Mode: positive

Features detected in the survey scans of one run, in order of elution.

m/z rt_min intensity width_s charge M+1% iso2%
201.129 4.53 1.7e1 3 - - -
339.083 4.54 2.1e1 6 - - -
130.013 4.54 1.3e1 6 - - -
415.106 4.56 1.9e1 3 - - -
147.047 4.56 1.4e1 3 - - -
141.965 4.57 3.9e1 14 - - -
480.224 4.57 3.8e1 3 - - -
711.184 4.57 1.8e1 3 - - -
577.158 4.57 4.7e1 11 - - -
141.962 4.57 4.0e1 15 - - -
788.219 4.58 4.6e1 5 - - -
758.198 4.58 3.8e1 3 - - -
102.014 4.59 1.3e1 5 - - -
461.766 4.61 1.8e1 2 - - -
111.987 4.61 1.5e1 4 - - -
356.231 4.63 4.8e1 3 - - -
163.137 4.63 4.6e1 4 - - -
363.147 4.63 3.2e1 5 - - -
107.073 4.63 1.8e1 5 - - -
233.088 4.63 5.5e1 2 - - -
193.092 4.63 2.2e1 4 - - -
554.224 4.64 3.9e1 2 - - -
369.124 4.64 3.3e1 3 - - -
670.185 4.65 4.4e1 2 - - -
596.176 4.65 3.6e1 5 - - -
759.223 4.65 3.2e1 2 - - -
596.167 4.66 3.9e1 5 - - -
137.062 4.66 3.8e1 3 - - -
289.994 4.68 4.8e1 3 - - -
540.249 4.68 6.2e1 3 - - -
148.052 4.68 4.4e1 2 - - -
280.061 4.68 2.2e1 3 - - -
561.170 4.69 1.9e1 4 - - -
447.131 4.70 2.4e1 4 - - -
360.167 4.71 3.9e1 4 - - -
565.154 4.71 1.7e1 3 - - -
158.010 4.72 1.9e1 6 - - -
451.127 4.74 3.3e1 3 - - -
438.003 4.74 3.0e1 3 - - -
735.915 4.74 2.5e1 2 - - -
316.051 4.74 1.9e1 3 - - -
448.102 4.74 1.6e1 3 - - -
128.955 4.74 4.7e1 24 - - -
963.277 4.74 2.6e1 3 - - -
139.990 4.75 1.3e1 6 - - -
186.961 4.76 3.7e1 15 - - -
111.986 4.76 2.0e1 8 - - -
625.187 4.77 3.7e1 5 - - -
158.006 4.79 2.9e1 4 - - -
787.220 4.79 3.0e1 4 - - -
186.959 4.80 3.5e1 5 - - -
578.169 4.80 3.3e1 7 - - -
154.988 4.80 1.7e1 5 - - -
758.350 4.82 3.4e1 3 - - -
169.981 4.82 1.3e1 5 - - -
375.009 4.83 6.4e1 3 - - -
800.225 4.84 5.9e1 5 - - -
165.061 4.84 4.5e1 3 - - -
856.156 4.84 4.1e1 3 1 78 -
428.074 4.84 3.9e1 2 - - -
804.944 4.85 5.2e1 3 - - -
828.179 4.85 3.9e1 2 - - -
1654.377 4.85 3.6e1 3 - - -
679.093 4.85 3.3e1 3 - - -
195.067 4.85 3.3e1 5 - - -
839.171 4.85 1.9e1 4 - - -
209.159 4.85 1.7e1 5 - - -
158.004 4.85 1.5e1 3 - - -
812.673 4.86 3.7e1 3 - - -
463.137 4.86 1.7e1 4 - - -
1573.458 4.87 3.9e1 3 - - -
1625.365 4.87 3.8e1 3 1 68 -
565.158 4.87 3.4e1 6 - - -
211.137 4.87 2.5e1 2 - - -
819.206 4.87 1.3e1 3 - - -
1594.357 4.88 4.4e1 3 1 114 84
770.202 4.89 6.3e1 4 - - -
793.202 4.89 4.9e1 4 - - -
413.068 4.89 4.7e1 5 - - -
648.086 4.89 4.2e1 3 1 66 -
798.180 4.89 3.6e1 3 - - -
770.705 4.89 2.7e1 3 - - -
798.669 4.89 2.5e1 4 - - -
786.211 4.89 2.5e1 5 - - -
625.181 4.90 4.9e1 3 - - -
708.102 4.90 3.2e1 3 - - -
301.075 4.92 6.0e1 4 - - -
851.258 4.92 5.0e1 4 - - -
463.126 4.92 4.8e1 2 - - -
578.161 4.92 3.7e1 3 - - -
626.288 4.92 2.8e1 5 - - -
464.138 4.92 2.1e1 3 - - -
321.067 4.93 3.4e1 4 - - -
607.157 4.94 1.6e1 5 - - -
579.172 4.96 5.6e1 5 - - -
581.161 4.96 5.0e1 3 - - -
712.250 4.96 2.6e1 4 - - -
495.139 4.96 3.7e1 5 - - -
624.282 4.97 3.1e1 5 - - -
182.196 4.98 6.4e1 3 - - -
